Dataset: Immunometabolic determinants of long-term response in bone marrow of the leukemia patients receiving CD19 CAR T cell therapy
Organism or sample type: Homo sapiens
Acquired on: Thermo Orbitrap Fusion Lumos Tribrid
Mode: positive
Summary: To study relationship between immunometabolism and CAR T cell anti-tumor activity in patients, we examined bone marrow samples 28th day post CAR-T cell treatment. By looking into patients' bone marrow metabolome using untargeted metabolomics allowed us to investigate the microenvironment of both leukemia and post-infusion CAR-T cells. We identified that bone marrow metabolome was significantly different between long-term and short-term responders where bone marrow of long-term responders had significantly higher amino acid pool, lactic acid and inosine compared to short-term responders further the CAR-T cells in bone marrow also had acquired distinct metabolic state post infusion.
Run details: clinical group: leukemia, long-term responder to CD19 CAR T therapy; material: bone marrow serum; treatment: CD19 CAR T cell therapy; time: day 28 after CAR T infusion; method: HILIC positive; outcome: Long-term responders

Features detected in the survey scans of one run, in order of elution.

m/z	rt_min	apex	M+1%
378.1698	0.45	3.4e5	-
114.0913	0.46	1.4e6	-
350.1577	0.47	4.2e5	-
81.0447	0.48	5.4e5	-
144.9822	0.48	5.1e5	-
98.0712	0.48	4.9e5	-
85.0760	0.48	2.6e5	-
113.0709	0.48	1.6e5	-
356.1679	0.49	4.5e5	-
111.0804	0.50	1.8e5	-
156.1383	0.52	2.4e5	-
236.1840	0.53	2.6e5	-
380.1678	0.55	5.7e5	29
112.0757	0.55	4.6e5	-
218.1540	0.55	2.8e5	-
178.2888	0.56	4.3e5	-
198.1488	0.56	2.0e5	-
264.1728	0.58	5.1e5	-
575.2554	0.58	2.4e5	-
264.1762	0.59	5.3e5	-
186.9941	0.59	1.9e5	-
205.1335	0.61	2.5e5	-
114.0913	0.65	1.2e6	-
128.1070	0.65	5.7e5	-
168.9825	0.65	2.8e5	-
124.0869	0.66	1.6e6	-
210.0091	0.66	3.1e5	-
264.1380	0.68	1.8e5	-
156.1131	0.69	4.2e5	-
186.9953	0.69	2.0e5	-
147.0553	0.70	3.8e5	-
534.9976	0.70	3.2e5	-
249.1598	0.70	2.6e5	-
288.2535	0.72	1.8e6	-
124.0869	0.72	1.6e6	-
266.1385	0.72	1.6e6	-
279.1421	0.72	4.8e5	-
229.0431	0.72	3.6e5	-
95.0604	0.72	2.0e5	-
102.1277	0.73	7.5e5	-
139.1230	0.73	6.7e5	10
228.0198	0.73	4.1e5	-
429.3725	0.73	3.2e5	-
250.1439	0.74	1.7e5	-
277.1546	0.74	1.7e5	-
74.0964	0.75	1.6e6	-
124.0869	0.75	1.5e6	-
114.0913	0.75	1.3e6	-
247.0536	0.77	6.2e5	-
491.2902	0.77	1.6e5	-
454.1142	0.78	1.6e6	21
247.1668	0.78	2.1e5	-
534.0712	0.78	1.6e5	-
123.0997	0.79	4.9e5	-
264.1465	0.79	4.7e5	-
88.0757	0.79	3.3e5	-
165.9829	0.79	1.9e5	-
124.0869	0.81	1.7e6	-
386.0616	0.81	1.2e6	-
104.9923	0.81	5.8e5	-
186.9954	0.81	3.3e5	-
158.9640	0.81	3.1e5	-
181.0608	0.81	2.3e5	-
137.0709	0.81	1.8e5	-
322.9700	0.81	1.7e5	-
292.1211	0.82	1.9e6	15
149.0961	0.82	1.8e6	11
102.1277	0.82	7.4e5	-
195.1379	0.82	7.3e5	-
309.1480	0.82	6.4e5	-
212.1645	0.82	5.5e5	-
264.1429	0.82	5.0e5	19
380.1161	0.82	4.4e5	-
111.0440	0.82	3.7e5	-
153.0658	0.82	3.1e5	-
153.0910	0.82	2.1e5	-
492.3234	0.84	1.6e6	-
354.1005	0.84	1.3e6	16
419.2347	0.84	7.8e5	-
146.9804	0.84	2.4e5	-
411.3985	0.85	8.9e5	-
232.0062	0.85	5.1e5	-
259.0296	0.85	4.2e5	-
380.0129	0.85	1.6e5	-
138.0913	0.86	3.4e5	-
399.0075	0.86	3.3e5	-
503.0005	0.86	1.7e5	-
610.1841	0.87	9.9e5	58
536.1651	0.87	5.1e5	43
636.5550	0.87	4.6e5	42
427.1668	0.87	3.7e5	33
684.2020	0.87	2.2e5	-
607.3912	0.87	1.9e5	-
680.4799	0.88	1.3e6	51
634.5401	0.88	9.6e5	37
460.2035	0.88	6.4e5	-
617.5131	0.88	5.6e5	38
632.5246	0.88	5.2e5	-
599.5032	0.88	4.5e5	-
601.5183	0.88	4.1e5	51
615.4982	0.88	4.1e5	-
335.2582	0.88	3.8e5	-
416.2644	0.88	3.2e5	-
702.2129	0.88	2.9e5	-
648.5200	0.88	2.9e5	-
575.5034	0.88	2.6e5	-
352.3058	0.88	2.5e5	-
322.2953	0.88	2.3e5	-
610.5402	0.88	2.1e5	-
613.4828	0.88	1.9e5	-
429.0888	0.88	1.8e5	-
608.5248	0.88	1.8e5	-
124.0869	0.89	1.6e6	-
114.0913	0.89	1.3e6	-
637.3053	0.89	1.2e6	33
355.0702	0.89	1.1e6	33
654.3318	0.89	1.0e6	32
473.3177	0.89	9.5e5	-
238.1439	0.89	6.8e5	-
506.3393	0.89	6.6e5	-
248.0589	0.89	4.9e5	-
311.2583	0.89	4.7e5	-
112.0756	0.89	4.5e5	-
628.1944	0.89	4.4e5	-
445.1202	0.89	3.9e5	-
320.7003	0.89	3.6e5	-
555.1759	0.89	2.7e5	-
299.0620	0.89	2.6e5	-
281.0512	0.89	2.4e5	-
427.5995	0.89	2.3e5	-
137.0961	0.89	2.1e5	-
447.3829	0.90	1.6e6	28
102.1277	0.90	7.2e5	-
223.0638	0.90	7.2e5	-
332.8717	0.90	7.0e5	-
498.8037	0.90	6.7e5	-
433.3674	0.90	6.2e5	-
463.3781	0.90	5.7e5	41
484.2538	0.90	5.5e5	-
279.0934	0.90	4.4e5	-
203.0620	0.90	4.3e5	-
297.0828	0.90	4.2e5	-
165.1134	0.90	3.9e5	-
346.2770	0.90	3.4e5	-
415.3573	0.90	3.4e5	-
177.0910	0.90	2.7e5	-
479.3731	0.90	2.7e5	-
395.2063	0.90	2.6e5	-
128.0706	0.90	2.6e5	-
754.5092	0.90	2.5e5	-
272.1501	0.90	2.1e5	-
283.1751	0.90	2.1e5	-
130.0651	0.90	2.0e5	-
247.0884	0.90	2.0e5	-
502.3728	0.90	1.8e5	-
550.6288	0.90	1.6e5	-
416.3649	0.91	1.7e6	32
357.2147	0.91	9.1e5	-
239.1489	0.91	5.7e5	-
104.9923	0.91	5.0e5	-
402.3486	0.91	4.0e5	-
268.9984	0.91	3.0e5	-
417.3364	0.91	2.7e5	-
232.9856	0.91	2.2e5	-
379.1744	0.91	1.9e5	-
324.3261	0.91	9.3e5	-
427.3571	0.91	6.7e5	-
428.3633	0.91	4.8e5	-
250.1187	0.91	3.3e5	-
163.0753	0.91	2.8e5	-
446.1808	0.91	2.4e5	-
363.1803	0.91	2.1e5	-
310.2013	0.91	1.9e5	-
300.2018	0.91	1.8e5	-
214.0556	0.92	8.5e5	-
91.0542	0.92	6.7e5	-
165.0909	0.92	4.5e5	-
219.0571	0.92	2.9e5	-
105.0698	0.92	2.8e5	-
259.1695	0.92	2.6e5	-
107.0855	0.92	2.3e5	-
280.2635	0.92	1.8e5	-
353.3242	0.92	1.8e5	-
193.1223	0.92	1.7e5	-
202.1802	0.92	1.6e5	-
338.3418	0.93	1.9e6	-
401.3418	0.94	1.3e6	-
445.1770	0.94	1.1e6	-
490.2788	0.94	1.0e6	-
200.0402	0.95	1.6e6	-
202.2165	0.95	4.7e5	-
225.0601	0.96	1.3e6	-
99.0554	0.96	1.3e6	-
101.0197	0.96	1.3e6	-
352.3212	0.96	1.2e6	-
381.2979	0.97	1.1e6	-
134.0600	0.98	1.1e6	-
336.3258	0.98	9.1e5	-
312.1153	0.99	1.9e6	-
229.0037	0.99	1.6e6	-
